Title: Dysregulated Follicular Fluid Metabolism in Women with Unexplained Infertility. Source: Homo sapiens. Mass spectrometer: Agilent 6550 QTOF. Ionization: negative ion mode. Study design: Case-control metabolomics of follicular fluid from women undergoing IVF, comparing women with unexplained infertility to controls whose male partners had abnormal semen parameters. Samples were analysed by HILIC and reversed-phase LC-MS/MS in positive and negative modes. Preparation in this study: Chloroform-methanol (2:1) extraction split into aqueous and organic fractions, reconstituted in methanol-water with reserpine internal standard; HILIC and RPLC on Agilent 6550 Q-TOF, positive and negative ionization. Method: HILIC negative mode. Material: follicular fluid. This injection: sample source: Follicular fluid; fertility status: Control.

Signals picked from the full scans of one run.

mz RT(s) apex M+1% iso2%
835.0267 1016 1.1e3 - -
775.0190 1016 1.1e3 - -
391.0868 1016 1.1e3 - -
721.0113 1016 1.1e3 - -
763.0107 1016 1.1e3 - -
785.0128 1016 1.1e3 - -
819.0161 1016 1.1e3 - -
759.0121 1016 1.0e3 - -
803.0244 1016 1.0e3 - -
705.0076 1016 1.0e3 - -
729.0053 1016 1.0e3 - -
719.0125 1016 9.9e2 - -
747.0052 1016 9.8e2 - -
653.0079 1016 9.7e2 - -
707.0072 1016 9.4e2 - -
757.0198 1016 9.4e2 - -
670.9988 1016 9.4e2 - -
751.0114 1016 9.3e2 - -
681.0097 1016 9.3e2 - -
783.0231 1016 9.2e2 - -
699.0054 1016 8.9e2 - -
695.0024 1016 8.8e2 - -
501.1700 1016 8.1e2 - -
741.0200 1016 7.8e2 - -
669.0126 1016 7.6e2 - -
609.0141 1016 7.4e2 - -
428.0629 1016 6.7e2 - -
651.0134 1016 6.2e2 - -
933.0193 1020 1.3e3 - -
831.0114 1020 1.2e3 - -
935.0288 1020 1.2e3 - -
939.0295 1020 1.2e3 - -
875.0248 1020 1.2e3 - -
833.0208 1020 1.2e3 - -
773.0112 1020 1.2e3 - -
781.0121 1020 1.1e3 - -
863.0167 1020 1.1e3 - -
827.0278 1020 1.1e3 - -
797.0150 1020 1.1e3 - -
811.0193 1020 1.0e3 - -
973.0502 1020 1.0e3 - -
524.0558 1020 1.0e3 - -
789.0208 1020 9.6e2 - -
749.0132 1020 9.4e2 - -
701.0106 1020 9.4e2 - -
725.0093 1020 9.2e2 - -
841.0239 1020 9.0e2 - -
473.1702 1020 9.0e2 - -
743.0116 1020 8.5e2 - -
687.0103 1020 8.4e2 - -
767.0074 1020 8.4e2 - -
659.0021 1020 8.2e2 - -
713.0090 1020 8.2e2 - -
442.0958 1020 7.9e2 - -
488.1563 1020 7.8e2 - -
655.0010 1020 7.5e2 - -
621.0125 1020 6.8e2 - -
515.0498 1022 1.4e3 - -
441.2437 1022 1.2e3 - -
443.0883 1022 1.2e3 - -
291.0274 1022 1.2e3 - -
265.0503 1022 1.2e3 - -
757.0068 1022 1.0e3 - -
461.1576 1022 9.5e2 - -
351.0863 1022 9.0e2 - -
445.0607 1022 8.9e2 - -
147.0050 1022 8.8e2 - -
677.0134 1022 8.6e2 - -
691.0131 1022 8.4e2 - -
617.0316 1022 8.4e2 - -
433.1636 1022 8.0e2 - -
625.0086 1022 7.9e2 - -
703.0104 1022 7.8e2 - -
675.0047 1022 7.6e2 - -
429.0670 1022 7.2e2 - -
831.6437 1024 1.9e3 - -
821.6142 1024 1.7e3 - -
818.6152 1024 1.4e3 50 57
174.9445 1024 1.2e3 - -
436.5631 1024 1.1e3 - -
832.6367 1024 1.1e3 - -
502.1991 1024 9.3e2 - -
647.0087 1024 8.9e2 - -
480.9669 1024 8.5e2 - -
822.9178 1024 8.4e2 - -
457.1733 1024 8.4e2 - -
360.0978 1024 8.2e2 - -
823.6158 1024 8.0e2 - -
485.2714 1024 7.4e2 - -
643.0050 1024 7.1e2 - -
421.0917 1024 6.9e2 - -
375.0907 1024 6.8e2 - -
599.0117 1024 6.4e2 - -
717.5884 1024 5.7e2 - -
857.6608 1026 1.3e3 - -
177.0315 1026 1.2e3 - -
421.1481 1026 1.1e3 - -
431.1649 1026 1.1e3 - -
251.0280 1026 9.5e2 - -
329.2266 1026 9.5e2 - -
383.1705 1026 8.4e2 - -
174.0536 1026 8.2e2 - -
409.2260 1026 7.7e2 - -
220.1415 1030 1.2e3 - -
430.1305 1030 1.1e3 - -
547.0680 1030 9.7e2 - -
703.4795 1030 9.5e2 - -
171.0075 1030 9.0e2 - -
396.2706 1030 7.8e2 - -
318.0890 1030 7.8e2 - -
718.5970 1030 7.4e2 - -
236.0995 1032 1.7e3 - -
257.0636 1032 1.5e3 - -
333.0999 1032 1.4e3 - -
291.0229 1032 1.1e3 - -
232.0588 1032 1.0e3 - -
419.1197 1032 8.6e2 - -
702.5952 1032 8.1e2 - -
245.0909 1032 8.0e2 - -
261.0495 1032 7.6e2 - -
859.6758 1035 1.6e3 66 -
321.2033 1035 1.4e3 - -
817.1279 1035 1.3e3 - -
425.2494 1035 1.2e3 - -
489.1521 1035 1.1e3 - -
330.9809 1035 1.1e3 - -
684.5950 1035 1.0e3 - -
249.9692 1035 9.8e2 - -
731.5125 1035 9.7e2 - -
717.4978 1035 9.2e2 - -
280.9797 1035 8.8e2 - -
843.1261 1035 8.6e2 - -
631.4968 1035 8.3e2 - -
465.2960 1035 7.9e2 - -
401.0715 1035 7.5e2 - -
524.5604 1035 7.0e2 - -
700.5904 1035 6.8e2 - -
477.2095 1035 6.6e2 - -
655.4296 1035 6.3e2 - -
360.1300 1035 6.1e2 - -
604.4529 1035 6.0e2 - -
450.5611 1035 5.1e2 - -
402.1303 1037 1.7e3 - -
773.5571 1037 1.3e3 50 59
851.6473 1037 1.1e3 - -
391.0920 1037 9.7e2 - -
745.5263 1037 9.6e2 - -
283.1035 1037 8.3e2 - -
728.6192 1037 7.7e2 - -
352.2786 1037 7.2e2 - -
746.6323 1037 7.2e2 - -
433.0594 1037 6.5e2 - -
437.0672 1037 6.5e2 - -
469.2768 1037 5.7e2 - -
489.2683 1041 1.9e3 39 -
361.0923 1041 1.1e3 - -
669.4455 1041 1.0e3 - -
759.5386 1041 8.2e2 - -
372.1009 1041 7.5e2 - -
664.0871 1041 7.4e2 - -
277.0462 1041 7.2e2 - -
332.1051 1041 5.9e2 - -
697.4774 1041 4.9e2 - -
769.0126 1041 4.8e2 - -
198.9491 1043 1.7e3 - -
290.0586 1043 1.2e3 - -
220.0593 1043 1.1e3 - -
386.1423 1043 1.0e3 - -
365.0420 1043 8.7e2 - -
341.1880 1043 8.2e2 - -
758.6524 1043 7.4e2 - -
268.7953 1043 6.9e2 - -
433.0559 1043 6.6e2 - -
587.0044 1043 4.9e2 - -
327.1898 1045 1.2e3 - -
153.0153 1045 9.4e2 - -
801.5859 1045 9.1e2 - -
171.0121 1045 7.9e2 - -
524.0590 1045 7.9e2 - -
263.1005 1045 5.2e2 - -
268.0788 1045 4.7e2 - -
246.0515 1048 1.4e3 - -
374.0799 1048 1.3e3 - -
193.0479 1048 1.2e3 - -
726.0857 1048 6.9e2 - -
516.0506 1048 6.4e2 - -
132.9903 1048 6.1e2 - -
197.9541 1048 5.4e2 - -
428.1178 1048 5.3e2 - -
419.0692 1048 5.1e2 - -
310.9848 1050 1.0e3 - -
450.0558 1050 7.6e2 - -
270.0350 1050 6.9e2 - -
711.0958 1050 6.1e2 - -
548.0695 1050 5.2e2 - -
402.9948 1050 4.0e2 - -
842.1261 1052 1.5e3 - -
215.0034 1052 5.7e2 - -
372.1257 1052 4.7e2 - -
774.1424 1055 8.0e2 - -
109.0268 1055 7.1e2 - -
403.2983 1057 1.5e3 - -
375.2685 1057 8.9e2 - -
843.0020 1057 4.5e2 - -
710.0877 1060 1.5e3 - -
190.9943 1060 8.5e2 - -
195.9008 1060 8.4e2 - -
370.8599 1060 5.4e2 - -
233.9190 1062 1.6e3 - -
214.9090 1062 1.6e3 - -
841.1285 1062 1.3e3 - -
174.9488 1062 1.1e3 - -
118.0263 1062 9.0e2 - -
724.0700 1062 8.3e2 - -
272.8790 1062 8.3e2 - -
841.0416 1062 5.8e2 - -
235.9149 1062 5.7e2 - -
831.0089 1062 5.4e2 - -
682.0978 1062 4.8e2 - -
683.0029 1062 4.6e2 - -
617.0483 1064 1.1e3 - -
364.8816 1064 7.3e2 - -
738.9969 1064 5.6e2 - -
156.9397 1064 5.5e2 - -
514.1980 1064 5.5e2 - -
779.0162 1064 5.2e2 - -
750.9985 1064 5.0e2 - -
937.0190 1064 4.2e2 - -
327.0163 1066 1.3e3 - -
268.8957 1066 1.1e3 - -
431.0809 1066 1.0e3 - -
342.0189 1066 9.0e2 - -
971.0196 1066 5.4e2 - -
947.0150 1066 5.2e2 - -
993.0225 1066 4.5e2 - -
744.9975 1066 4.3e2 - -
598.9904 1066 4.2e2 - -
323.0237 1068 7.8e2 - -
118.9225 1068 6.1e2 - -
494.0456 1068 5.4e2 - -
897.0081 1068 5.1e2 - -
963.0168 1068 4.8e2 - -
903.0052 1068 4.7e2 - -
722.9919 1068 4.7e2 - -
677.0013 1068 4.5e2 - -
356.9897 1068 4.5e2 - -
773.1397 1071 1.7e3 - -
843.1273 1071 8.6e2 - -
193.9746 1071 7.7e2 - -
699.0057 1071 6.2e2 - -
945.0126 1071 6.2e2 - -
899.0050 1071 5.9e2 - -
870.9961 1071 5.6e2 - -
332.0986 1071 5.1e2 - -
669.0054 1071 5.1e2 - -
516.0515 1071 5.1e2 - -
479.1642 1071 4.5e2 - -
911.0249 1071 4.5e2 - -
815.1147 1071 4.3e2 - -
142.9690 1074 1.8e3 - -
642.9977 1074 6.5e2 - -
774.9958 1074 6.1e2 - -
816.9986 1074 5.7e2 - -
835.6301 1074 5.3e2 - -
428.1153 1074 5.0e2 - -
879.0150 1074 4.7e2 - -
823.0194 1074 4.0e2 - -
432.0828 1074 4.0e2 - -
140.9723 1075 2.0e3 - -
125.9424 1075 1.1e3 - -
829.1179 1075 6.8e2 - -
821.0147 1075 6.0e2 - -
891.0080 1075 5.3e2 - -
786.9945 1075 4.9e2 - -
951.0203 1075 4.8e2 - -
370.1125 1077 9.4e2 - -
277.0422 1077 7.3e2 - -
358.0833 1077 7.2e2 - -
772.9974 1077 7.0e2 - -
843.0137 1077 6.8e2 - -
360.1007 1077 6.8e2 - -
813.0133 1077 6.4e2 - -
544.1962 1077 5.8e2 - -
496.9912 1077 5.5e2 - -
765.0102 1077 5.3e2 - -
905.0024 1077 5.1e2 - -
925.0231 1077 4.9e2 - -
719.0134 1077 4.4e2 - -
386.1359 1079 6.8e2 - -
711.0870 1079 6.7e2 - -
841.0192 1079 6.4e2 - -
871.0149 1079 6.1e2 - -
927.0080 1079 5.9e2 - -
985.0243 1079 5.8e2 - -
501.1697 1079 5.6e2 - -
639.0062 1079 5.4e2 - -
128.9958 1079 5.4e2 - -
791.0059 1079 5.4e2 - -
756.1327 1079 5.2e2 - -
747.0070 1079 5.2e2 - -
933.0217 1079 5.1e2 - -
938.9947 1079 4.8e2 - -
402.1239 1082 1.5e3 - -
617.0400 1082 8.3e2 - -
646.2339 1082 7.9e2 - -
763.0096 1082 6.6e2 - -
788.9945 1082 6.1e2 - -
650.9976 1082 5.5e2 - -
822.6208 1082 5.2e2 - -
736.9933 1082 5.0e2 - -
195.9717 1084 8.8e2 - -
391.0864 1084 8.3e2 - -
489.1560 1084 7.3e2 - -
123.9456 1084 7.3e2 - -
989.0188 1084 6.8e2 - -
897.0207 1084 6.1e2 - -
983.0153 1084 5.7e2 - -
863.0211 1084 5.7e2 - -
901.0056 1084 5.5e2 - -
433.1620 1084 5.5e2 - -
969.0367 1084 5.4e2 - -
808.9990 1084 5.3e2 - -
839.0181 1084 5.1e2 - -
979.0184 1084 4.8e2 - -
646.9912 1084 4.5e2 - -
659.5261 1084 4.4e2 - -
779.0071 1085 6.5e2 - -
670.9969 1085 6.1e2 - -
829.0147 1085 6.0e2 - -
340.0381 1085 5.8e2 - -
186.0729 1085 5.7e2 - -
681.0068 1085 5.6e2 - -
455.1649 1085 5.4e2 - -
951.0024 1085 5.3e2 - -
751.0070 1085 5.2e2 - -
699.0751 1085 5.2e2 - -
953.0206 1085 4.5e2 - -
132.8962 1086 1.4e3 - -
457.1731 1086 8.1e2 - -
831.0029 1086 6.7e2 - -
624.9998 1086 6.5e2 - -
767.0110 1086 6.3e2 - -
815.0211 1086 6.1e2 - -
656.9963 1086 6.1e2 - -
885.0037 1086 6.1e2 - -
877.0176 1086 6.0e2 - -
729.0006 1086 5.8e2 - -
696.9814 1086 5.6e2 - -
710.9856 1086 5.6e2 - -
925.0108 1086 5.6e2 - -
465.2928 1086 5.5e2 - -
967.0197 1086 5.2e2 - -
171.8269 1089 1.8e3 - -
846.6407 1089 7.8e2 - -
905.0216 1089 7.2e2 - -
764.9967 1089 7.0e2 - -
949.0204 1089 6.8e2 - -
660.9937 1089 6.7e2 - -
422.1011 1089 5.4e2 - -
318.0908 1089 5.3e2 - -
818.5343 1089 5.2e2 - -
951.5623 1089 4.4e2 - -
813.1330 1091 8.1e2 - -
689.0128 1091 7.1e2 - -
865.0048 1091 5.8e2 - -
737.5257 1091 5.4e2 - -
592.9995 1091 5.4e2 - -
921.0039 1091 5.1e2 - -
973.0278 1091 5.1e2 - -
461.1569 1091 4.9e2 - -
304.0561 1091 4.3e2 - -
550.9966 1091 4.2e2 - -
137.8883 1094 1.0e3 - -
414.1043 1094 9.3e2 - -
436.0627 1094 9.2e2 - -
755.1292 1094 9.1e2 - -
193.0496 1094 6.3e2 - -
767.0010 1094 6.0e2 - -
610.9975 1094 5.8e2 - -
998.1063 1094 5.6e2 - -
695.0075 1094 5.6e2 - -
323.0685 1094 5.4e2 - -
961.0178 1094 5.0e2 - -
811.3707 1094 4.3e2 - -
820.5479 1096 8.1e2 - -
513.1711 1096 6.9e2 - -
547.0686 1096 6.4e2 - -
701.0030 1096 6.3e2 - -
959.0113 1096 6.0e2 - -
829.0372 1096 5.3e2 - -
662.9928 1096 5.3e2 - -
117.9252 1097 1.5e3 - -
114.9310 1097 7.7e2 - -
813.0096 1097 7.5e2 - -
963.0106 1097 6.9e2 - -
450.0611 1097 6.6e2 - -
897.0062 1097 6.1e2 - -
953.0094 1097 5.9e2 - -
915.0108 1097 5.7e2 - -
754.9997 1098 7.1e2 - -
